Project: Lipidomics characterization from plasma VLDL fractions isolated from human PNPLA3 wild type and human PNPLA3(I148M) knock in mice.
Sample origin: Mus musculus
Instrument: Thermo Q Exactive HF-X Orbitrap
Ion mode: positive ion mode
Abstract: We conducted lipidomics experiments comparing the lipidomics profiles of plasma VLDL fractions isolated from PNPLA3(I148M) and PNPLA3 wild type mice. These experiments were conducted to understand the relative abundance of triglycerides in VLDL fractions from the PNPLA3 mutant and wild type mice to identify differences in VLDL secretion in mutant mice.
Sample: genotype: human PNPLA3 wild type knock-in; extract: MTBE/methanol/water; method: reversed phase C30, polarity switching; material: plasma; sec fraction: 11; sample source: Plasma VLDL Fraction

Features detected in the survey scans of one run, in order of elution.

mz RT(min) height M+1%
492.4028 7.63 2.2e5 -
227.1006 7.63 1.0e5 -
470.4207 7.64 2.9e5 -
726.6930 7.69 1.1e5 -
409.3120 7.72 2.6e5 -
291.2535 7.73 1.1e5 -
368.4252 7.82 1.7e5 -
220.9346 7.84 1.0e5 -
225.1961 7.89 1.0e5 -
266.1728 7.95 1.6e5 -
361.3272 7.95 1.2e5 -
423.3450 8.01 2.2e5 -
309.1307 8.03 1.0e5 -
487.3610 8.03 1.0e5 -
256.1542 8.06 1.1e5 -
419.3154 8.10 1.6e5 -
552.1973 8.12 1.6e5 48
441.2979 8.14 2.2e5 -
283.2129 8.14 1.0e5 -
697.6581 8.19 9.9e4 -
323.1827 8.26 1.3e5 -
256.1541 8.28 1.1e5 -
218.2115 8.28 9.9e4 -
339.3452 8.29 4.4e5 -
675.6772 8.34 1.2e5 -
751.6336 8.35 2.9e5 -
223.0699 8.35 2.5e5 -
709.6823 8.37 1.6e5 54
429.3190 8.38 4.0e5 -
242.0348 8.38 3.9e5 -
336.3258 8.38 2.6e5 -
385.2928 8.38 2.0e5 -
277.0694 8.38 1.5e5 -
224.0118 8.38 1.5e5 -
225.1961 8.38 1.3e5 -
452.3582 8.38 1.2e5 -
207.1493 8.38 1.1e5 -
266.2227 8.38 1.1e5 -
673.5300 8.38 1.1e5 -
265.0908 8.38 1.0e5 -
246.1206 8.38 1.0e5 -
225.0655 8.40 1.3e5 -
752.6365 8.41 1.6e5 -
458.3400 8.44 1.0e5 -
227.1006 8.50 1.1e5 -
492.4031 8.53 1.2e5 -
777.2340 8.57 4.5e5 -
778.2321 8.57 3.8e5 45
781.1887 8.57 1.3e5 62
211.0927 8.63 1.2e5 -
697.6583 8.66 1.0e5 -
309.1306 8.68 1.1e5 -
675.6771 8.68 1.0e5 -
271.1880 8.79 1.0e5 -
717.6141 8.81 1.1e5 -
656.5105 8.82 3.0e5 -
661.4657 8.82 2.7e5 41
404.3315 8.82 1.4e5 -
219.0859 8.85 1.0e5 -
657.5138 8.87 1.6e5 -
328.2846 8.93 1.0e5 -
313.1167 8.94 1.1e5 -
216.1595 8.94 1.0e5 -
347.0581 8.94 1.0e5 -
331.2091 8.94 9.9e4 -
431.3849 8.96 1.1e5 -
294.9389 8.96 9.9e4 -
327.2019 9.00 1.0e5 -
204.1239 9.03 1.1e5 -
222.1348 9.13 1.1e5 -
266.1386 9.15 1.0e5 -
546.4887 9.38 1.1e5 -
627.2164 9.40 1.2e5 -
512.5042 9.47 1.7e5 -
242.1612 9.47 1.0e5 -
496.3851 9.49 1.0e5 -
265.1775 9.49 1.0e5 -
280.0968 9.56 1.2e5 -
626.2160 9.58 2.4e5 51
340.3577 9.61 2.8e5 -
447.3453 9.65 1.7e5 -
211.1441 9.69 1.0e5 -
567.4922 9.78 1.1e5 -
850.2520 9.81 4.0e5 78
287.1828 9.86 1.1e5 -
209.1649 9.89 1.3e5 -
204.1343 9.93 1.1e5 -
429.3188 9.97 1.0e5 -
673.5297 10.03 1.1e5 -
395.3503 10.05 4.3e5 -
271.1766 10.05 1.0e5 -
322.2528 10.06 2.2e5 -
675.6237 10.14 1.8e5 -
340.3323 10.17 1.0e5 -
745.6575 10.18 4.3e5 46
238.1660 10.18 1.0e5 -
695.5493 10.18 9.9e4 -
674.6203 10.20 3.5e5 -
327.2018 10.20 1.0e5 -
242.0349 10.22 4.2e5 -
